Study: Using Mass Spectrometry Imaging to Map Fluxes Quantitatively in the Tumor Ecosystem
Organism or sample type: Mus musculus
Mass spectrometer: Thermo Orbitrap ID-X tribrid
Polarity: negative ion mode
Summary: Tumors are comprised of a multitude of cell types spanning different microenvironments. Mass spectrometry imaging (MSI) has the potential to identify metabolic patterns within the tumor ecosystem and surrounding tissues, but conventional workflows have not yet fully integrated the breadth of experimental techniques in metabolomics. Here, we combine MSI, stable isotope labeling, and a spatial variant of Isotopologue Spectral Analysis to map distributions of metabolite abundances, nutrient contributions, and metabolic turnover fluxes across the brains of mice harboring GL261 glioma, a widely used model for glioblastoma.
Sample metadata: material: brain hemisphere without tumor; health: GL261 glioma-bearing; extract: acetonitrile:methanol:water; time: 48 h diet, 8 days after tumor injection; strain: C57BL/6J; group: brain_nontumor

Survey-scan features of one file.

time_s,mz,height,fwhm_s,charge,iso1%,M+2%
469,83.025,6.6e3,19,-,-,-
469,536.069,5.9e3,12,-,-,-
469,425.081,4.8e3,17,-,-,-
469,90.971,3.2e3,23,-,-,-
469,503.991,2.8e3,12,-,-,-
469,111.020,2.2e3,62,-,-,-
469,236.953,1.7e3,19,-,-,-
469,131.035,1.6e3,14,-,-,-
471,154.947,2.5e4,19,-,-,-
471,235.954,1.9e4,15,-,-,-
471,75.962,6.8e3,31,-,-,-
471,98.025,5.1e3,41,-,-,-
471,105.936,3.1e3,14,-,-,-
471,116.035,2.7e3,50,-,-,-
471,253.086,2.6e3,8,-,-,-
471,87.004,2.5e3,21,-,-,-
471,96.985,2.3e3,44,-,-,-
471,123.946,2.0e3,10,-,-,-
471,102.020,1.8e3,19,-,-,-
471,97.041,1.6e3,29,-,-,-
471,93.035,1.5e3,59,-,-,-
473,402.995,3.3e4,10,1,8,-
473,172.958,2.7e4,14,-,-,-
473,112.052,2.4e4,40,-,-,-
473,166.054,1.6e4,15,1,6,-
473,88.040,1.1e4,59,-,-,-
473,154.062,8.6e3,29,-,-,-
473,134.047,7.3e3,8,-,-,-
473,132.030,5.6e3,25,-,-,-
473,117.929,4.6e3,8,-,-,-
473,196.939,4.6e3,23,-,-,-
473,90.028,4.0e3,8,-,-,-
473,148.040,3.7e3,40,-,-,-
473,232.925,3.7e3,10,-,-,-
473,168.981,2.6e3,12,-,-,-
473,196.929,2.5e3,10,-,-,-
473,136.962,2.4e3,17,-,-,-
473,93.009,2.3e3,38,-,-,-
473,129.056,2.2e3,27,-,-,-
473,313.931,2.1e3,12,-,-,-
473,173.957,2.1e3,19,-,-,-
473,198.954,1.9e3,40,-,-,-
473,424.977,1.8e3,8,-,-,-
473,192.911,1.8e3,40,-,-,-
473,252.983,1.7e3,17,-,-,-
473,292.964,1.5e3,8,-,-,-
474,281.004,1.3e4,10,-,-,-
474,241.060,1.2e4,13,-,-,-
474,265.020,9.4e3,8,-,-,-
474,378.981,3.9e3,8,-,-,-
474,166.957,3.6e3,15,-,-,-
474,117.019,3.5e3,40,-,-,-
474,318.094,3.0e3,10,-,-,-
474,284.268,2.9e3,51,-,-,-
474,165.040,2.8e3,15,-,-,-
474,122.967,2.8e3,21,-,-,-
474,302.986,2.8e3,10,-,-,-
474,174.954,2.6e3,12,-,-,-
474,188.939,2.2e3,19,-,-,-
474,253.217,2.1e3,44,-,-,-
474,114.934,2.0e3,25,-,-,-
474,300.950,1.9e3,12,-,-,-
474,114.056,1.9e3,42,-,-,-
474,239.140,1.7e3,27,-,-,-
474,340.971,1.6e3,8,-,-,-
474,125.035,1.6e3,38,-,-,-
474,480.971,1.5e3,10,-,-,-
474,166.052,1.5e3,38,-,-,-
476,259.018,2.2e4,12,-,-,-
476,279.036,1.6e4,8,-,-,-
476,337.000,1.5e4,12,-,-,-
476,209.030,1.2e4,23,-,-,-
476,356.999,9.6e3,10,-,-,-
476,519.053,7.6e3,8,-,-,-
476,92.022,6.9e3,63,-,-,-
476,259.017,5.9e3,12,-,-,-
476,625.947,4.6e3,12,-,-,-
476,603.965,3.8e3,12,-,-,-
476,416.966,3.7e3,10,-,-,-
476,121.041,3.7e3,38,-,-,-
476,414.977,3.4e3,10,-,-,-
476,358.948,3.1e3,8,-,-,-
476,297.070,2.3e3,8,-,-,-
476,99.009,2.1e3,15,-,-,-
476,434.987,2.0e3,12,-,-,-
476,318.989,1.7e3,15,-,-,-
476,294.179,1.6e3,46,-,-,-
476,199.170,1.6e3,59,-,-,-
478,156.946,2.3e4,36,-,-,-
478,184.985,2.1e4,6,-,-,-
478,527.971,1.8e4,12,-,-,-
478,426.022,1.7e4,12,1,11,-
478,252.491,1.1e4,10,-,-,-
478,527.958,1.0e4,12,1,24,15
478,134.047,8.4e3,17,-,-,-
478,187.025,6.2e3,12,-,-,-
478,173.494,5.3e3,21,-,-,-
478,549.954,4.9e3,12,-,-,-
478,261.073,4.9e3,10,-,-,-
478,178.051,4.4e3,50,-,-,-
